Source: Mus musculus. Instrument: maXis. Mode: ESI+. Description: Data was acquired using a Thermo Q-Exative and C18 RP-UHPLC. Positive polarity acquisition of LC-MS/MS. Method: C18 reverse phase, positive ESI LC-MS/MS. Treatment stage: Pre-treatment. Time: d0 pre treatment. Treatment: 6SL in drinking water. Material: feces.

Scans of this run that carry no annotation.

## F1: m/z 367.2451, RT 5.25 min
DOMINANT at m/z 367.2418.
MAJOR at m/z 105.0703 365.2298 365.2641.
MINOR at m/z 81.0691 91.0533 106.0695 109.1014 117.0671 119.0839 129.0681 133.0660 135.0740 141.0597 147.1127 149.0987 154.1198 157.0615 185.0983 189.0627 203.0930 210.0992 226.0757 229.1558 231.1392 237.1452 259.1512 270.1233 275.0948 281.1562 330.2790 332.2890 333.2825 337.1537 355.2564 365.1943.

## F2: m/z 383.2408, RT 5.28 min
DOMINANT at m/z 383.2397.
MINOR at m/z 95.0832 131.0835 149.0939 151.0746 163.0746 275.1995 292.2262 346.2726 350.3047 353.2007 367.3339 381.2221 381.2646.
TRACE at m/z 105.0693 120.0847 135.0820 145.0995 150.0992 157.1031 165.0889 169.1053 171.1145 180.1440 193.1216 197.1386 201.1683 206.1205 233.1120 277.2234 301.2128 348.8985 351.3037 352.2111 363.2994 365.3076.

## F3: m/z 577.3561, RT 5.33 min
DOMINANT at m/z 577.3560.
MAJOR at m/z 505.3351.
MINOR at m/z 506.3385.
TRACE at m/z 142.9384 263.1385 289.1922 507.3416.

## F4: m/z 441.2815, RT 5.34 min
DOMINANT at m/z 335.1887 441.2796.
MAJOR at m/z 317.1759 336.1908 353.1976.
MINOR at m/z 95.0825 99.0484 109.1038 119.0841 136.0593 145.0997 147.0773 149.0943 149.1337 150.0966 171.1195 173.1346 175.1465 182.1311 185.1336 201.1626 203.0535 221.1324 231.1707 284.2063 285.1752 301.1980 305.0954 315.1371 318.1796 337.2197 351.1878 354.2000 358.2050 359.8558 439.2299.

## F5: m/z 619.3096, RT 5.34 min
DOMINANT at m/z 540.0059 619.3098.
MAJOR at m/z 290.9279 331.9552 393.9686 413.9759 415.9744 455.9906 475.9914 477.9885 522.2539 549.3630 558.0135.
MINOR at m/z 125.9895 133.0990 162.0581 188.0059 204.9746 230.0450 245.9332 269.9407 287.9477 311.9513 349.9663 351.9604 353.9544 373.9621 391.9793 409.1746 414.9599 457.9823 476.2459 483.2681 541.0142 550.3602 559.0208.

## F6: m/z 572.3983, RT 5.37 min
DOMINANT at m/z 131.0703 505.3346.
MAJOR at m/z 86.0940 103.0739 107.0843 142.9389 225.1324 311.0677 343.2081 431.2452 455.3101 472.2821.
MINOR at m/z 99.0801 111.1200 115.0392 117.0938 120.0827 161.1380 287.1346 310.1686 315.1695 319.2047 321.1882 331.0977 331.2155 335.1950 372.2187 439.3281 443.2485 453.2883 489.2930 492.3159 506.2539 513.3106 570.3427 570.3760.

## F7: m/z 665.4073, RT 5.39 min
DOMINANT at m/z 665.4068.
MAJOR at m/z 593.3891.
MINOR at m/z 594.3881 595.3831.
TRACE at m/z 121.1052 149.0964 156.0609 165.0884 175.1135 177.0525 239.1821 293.2096 295.1238 349.1996 357.1833 364.1487 370.1442 370.2411 382.1150 398.1977 399.1702 450.2850 471.2757 472.2785 472.9287 480.1241 487.2672 501.2887 530.2637 531.3251 569.2553 600.2546 620.2228 622.0366 662.4539 663.4310.

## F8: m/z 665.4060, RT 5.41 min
DOMINANT at m/z 665.4077.
MAJOR at m/z 593.3860.
MINOR at m/z 471.2802 594.3943.
TRACE at m/z 81.0728 102.0666 136.9256 143.1191 159.0578 175.1504 177.0551 184.0749 187.1434 191.1103 227.1575 249.1170 293.2078 295.2289 349.1967 375.1966 443.2449 453.2620 487.2688 489.2900 493.2584 533.2259 551.2247 569.2449 570.2435 587.2583 595.3824 607.3917 623.3320 627.3627 663.2134 663.3863.

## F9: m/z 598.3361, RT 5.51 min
DOMINANT at m/z 162.0552.
MAJOR at m/z 146.0595 190.0496 208.0605.
MINOR at m/z 163.0578 191.0536 355.2622.
TRACE at m/z 209.0639 457.2565.

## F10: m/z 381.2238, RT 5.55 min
DOMINANT at m/z 381.2237.
MAJOR at m/z 93.0714 95.0831 119.0869 133.1015 301.2103 333.1760.
MINOR at m/z 91.0559 92.0596 101.0328 109.0986 110.9942 126.1280 131.0935 149.1360 152.0709 157.0184 158.0663 159.1196 161.1331 163.1528 171.0810 171.1134 180.0647 185.1316 192.1932 215.1122 227.1761 245.1942 264.0352 265.1523 294.7910 298.0391 346.6927 355.2659 361.2403.

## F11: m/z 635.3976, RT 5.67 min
DOMINANT at m/z 635.3976.
MAJOR at m/z 563.3763.
MINOR at m/z 564.3802.
TRACE at m/z 565.3815.

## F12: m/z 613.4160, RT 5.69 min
DOMINANT at m/z 131.0698 162.0547.
MAJOR at m/z 93.0723 103.0732 107.0885 111.0425 115.0818 132.0763 147.0821 147.1167 149.1289 163.0544 194.1060 249.1279 336.1858 337.2321 337.2537 355.2585 365.1708 377.1070 410.1875 453.2732 489.2963 537.3693 592.3858 611.3439 611.3852.
MINOR at m/z 124.0182 130.0858 156.0783 163.1139 184.0794 215.1819 331.2667 342.3647 413.2278.

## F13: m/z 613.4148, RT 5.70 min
DOMINANT at m/z 131.0699 162.0560.
MAJOR at m/z 132.0744 489.2806.
MINOR at m/z 91.0552 102.0685 103.0767 107.0848 147.1471 151.1163 161.0659 163.0571 171.1161 194.1313 199.1622 224.0556 242.2014 243.0809 266.1196 275.2015 293.1141 333.2089 353.1955 355.2564 356.2698 368.2274 372.2454 420.2697 429.2421 439.3088 490.2989 520.8254 555.2854 611.3252 611.3712 611.3864.

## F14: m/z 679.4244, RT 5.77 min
DOMINANT at m/z 679.4239.
MINOR at m/z 335.2194 337.2323 365.2306 366.2319 621.4258 677.4001.
TRACE at m/z 107.0876 117.0995 123.1166 153.0606 175.1098 182.0657 255.1507 260.2054 260.2439 293.2466 331.1711 336.2057 353.1994 353.2345 364.2475 365.1929 367.2478 369.2176 369.2585 371.2110 383.3013 398.0075 495.2384 495.2738 581.3878 607.4105 608.4243 622.4334 676.3985.

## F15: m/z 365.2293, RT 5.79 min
DOMINANT at m/z 363.2509 365.2284.
MAJOR at m/z 105.0729 109.1023 117.0716 119.0858 127.0093 131.0876 135.1183 160.0773 166.0400 176.0672 179.1004 197.0702 209.1926 211.0975 216.0040 227.0564 247.0864 249.1606 252.0925 259.9073 263.1268 290.1439 347.2196 363.2140.
MINOR at m/z 137.0956 183.0326 188.9181 201.0445 228.0891 257.0821 285.0762 286.0275 309.1612 341.2364.

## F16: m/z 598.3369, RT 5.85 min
DOMINANT at m/z 162.0551 208.0605.
MAJOR at m/z 190.0501 355.2624.
MINOR at m/z 146.0599 163.0583 191.0534 209.0629 356.2650.
TRACE at m/z 337.2523.

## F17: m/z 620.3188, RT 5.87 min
DOMINANT at m/z 230.0430 620.3170.
MAJOR at m/z 413.2653 477.9872 540.0048 558.0157.
MINOR at m/z 125.9903 231.0449 311.9484 331.9570 333.9502 393.9692 413.9741 414.2701 415.9719 431.2740 455.9865 475.9941 541.0090.
TRACE at m/z 269.9371 287.9477 291.9383 351.9583 352.9423 355.2578 478.9928.

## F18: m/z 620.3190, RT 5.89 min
DOMINANT at m/z 230.0425 620.3174.
MAJOR at m/z 413.2660 540.0063.
MINOR at m/z 231.0462 331.9550 393.9731 413.9755 414.2694 415.9752 475.9962 477.9906 541.0084 558.0153.
TRACE at m/z 208.0599 232.0468 355.2604.

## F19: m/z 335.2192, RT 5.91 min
DOMINANT at m/z 335.2187.
MAJOR at m/z 95.0876 111.0446 117.0798 121.0992 145.1047 151.0753 177.0922 211.0646 217.0731 229.0698 230.0780 282.0219.
MINOR at m/z 93.0715 105.0312 119.0198 134.1070 152.0864 155.0030 165.0648 174.0865 175.1189 177.0208 178.0326 179.0659 180.0062 180.9168 181.0719 182.0926 184.1127 186.1305 191.9853 202.0154 239.0778 249.8880 299.0871.

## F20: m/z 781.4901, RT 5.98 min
DOMINANT at m/z 781.4907.
MINOR at m/z 355.2617 357.2769 437.1938 709.4756 779.4576.
TRACE at m/z 98.9852 117.0651 133.0959 157.1032 219.1710 260.1124 291.1335 291.1912 293.2547 335.2158 344.0441 344.3760 355.1987 362.2674 367.2426 371.2569 373.2753 381.1985 389.2613 390.2250 397.2107 439.1990 440.2596 450.9857 495.3401 592.6050 625.2831 697.8423 710.4760 763.2876.

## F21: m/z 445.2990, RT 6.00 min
DOMINANT at m/z 445.3004.
MAJOR at m/z 133.1004.
MINOR at m/z 105.0711 109.1007 119.0853 124.1200 131.0853 135.0818 137.0452 145.1012 147.1172 149.0982 151.0743 153.0985 155.0815 157.0955 161.1275 171.1135 173.1323 174.1272 175.1113 189.1261 191.1075 193.1162 199.0734 241.1948 253.1984 267.1707 287.1163 306.2794 306.3120 331.1509 335.1677 363.3072 425.3039 425.3376.

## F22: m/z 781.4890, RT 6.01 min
DOMINANT at m/z 781.4898.
MAJOR at m/z 357.2791.
MINOR at m/z 239.1453 245.1932 335.2161 348.1974 367.2519 373.2737 437.1957 709.4700 779.4604.
TRACE at m/z 93.0695 107.0814 133.0111 133.1028 135.0779 137.0955 161.1304 293.2914 302.1995 346.6633 356.1837 358.2766 365.0637 370.2614 399.3252 419.7036 437.2490 450.2608 520.2951 539.2234 547.4530 551.2411 574.2771 614.2371 699.3240.

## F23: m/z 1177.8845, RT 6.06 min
DOMINANT at m/z 357.2801.
MAJOR at m/z 358.2828 375.2895.
MINOR at m/z 339.2678 785.5911 786.5948.
TRACE at m/z 376.2926.

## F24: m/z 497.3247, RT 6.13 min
DOMINANT at m/z 497.3241.
MINOR at m/z 93.0849 121.0644 126.1020 133.1019 159.1197 184.0741 195.0031 203.0508 207.0188 209.1093 229.1191 234.9400 248.0294 277.1543 278.1624 333.2369 357.2736 367.1635 367.2099 369.1899 378.0167 385.2927 413.2356 429.2297 431.2437 440.9941 449.2548 450.2538 453.3478 479.3085 480.3195 481.3194 494.3042 495.3015.
TRACE at m/z 137.1345.

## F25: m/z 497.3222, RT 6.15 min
DOMINANT at m/z 497.3232.
MINOR at m/z 106.0738 107.0841 135.0734 143.0884 148.0023 151.1124 151.1471 155.0748 157.1008 159.1160 161.1360 165.0912 171.1171 173.1331 209.1525 223.1474 247.0854 247.1647 291.2287 327.1155 335.1837 353.2105 355.2264 367.2170 431.2422 433.2741 438.1895 443.2976 449.2525 462.2984 479.3143 480.3232 481.3306 482.2871 495.3105.

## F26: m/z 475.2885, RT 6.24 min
DOMINANT at m/z 149.0974 439.2785 475.2837.
MAJOR at m/z 93.0704 107.0794 135.1185 162.1381 165.0922 173.1376 175.1415 184.0722 189.1243 201.0976 201.1616 215.1447 230.0086 231.1194 256.1775 259.2091 265.1155 273.1675 287.1650 306.2749 320.2235 342.2453 353.2457 414.2278 415.2839 423.3158 431.2505 439.7770 440.2780 447.2429 449.2564 473.3197 473.3830.

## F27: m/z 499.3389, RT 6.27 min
DOMINANT at m/z 499.3383.
MAJOR at m/z 497.3104.
MINOR at m/z 275.2127 333.2395 345.2399 461.2881 461.7961 479.3001 480.3072 496.3158 497.8026.
TRACE at m/z 106.0717 111.0446 121.1028 135.1196 141.0811 158.1115 163.0362 169.0998 175.1136 181.0264 241.1169 260.1670 260.2054 280.3205 315.1002 328.1851 350.1940 369.2131 399.1664 403.3876 435.2794 462.2875 481.3269 483.2918 485.3616.

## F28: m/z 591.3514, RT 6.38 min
DOMINANT at m/z 188.1459 222.1288 335.2112.
MAJOR at m/z 116.0725 180.1029 223.1326 336.2163 363.2057 591.3558.
MINOR at m/z 85.0770 102.9865 119.0914 133.0973 139.0414 158.9676 205.1040 235.1595 249.1481 277.0847 277.2171 281.3433 286.1923 314.6874 331.0786 349.1641 361.2111 364.2089 385.1952 386.1868 419.1841 429.2851 455.3045 473.7420 503.3161 522.3196 571.3369.

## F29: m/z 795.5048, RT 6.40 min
DOMINANT at m/z 795.5079.
MINOR at m/z 84.0805 130.0676 184.1072 243.0902 282.2708 305.1751 306.1483 307.2066 319.2446 329.1424 334.4000 348.1712 376.2271 399.6588 406.2871 410.2356 418.6614 446.2611 450.1583 458.2376 463.7179 474.7243 487.1841 496.4332 501.2773 519.3204 544.2990 544.6840 556.3727 608.7212 613.2911 677.1750 723.5020 725.5077 749.7544.

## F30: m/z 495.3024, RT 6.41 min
DOMINANT at m/z 184.0732 222.1273.
MAJOR at m/z 124.9996 188.1413 495.3060.
MINOR at m/z 98.9845 107.0875 109.1048 119.0826 130.0632 135.0779 147.0733 149.0989 155.0087 175.0740 178.0987 185.0753 185.1336 189.1440 212.1083 223.1302 283.2469 313.2050 317.1832 335.2108 336.2102 347.2315 353.1957 367.2104 368.2255 387.2889 411.3191 476.2437 493.3080.
TRACE at m/z 145.1013 159.0845.
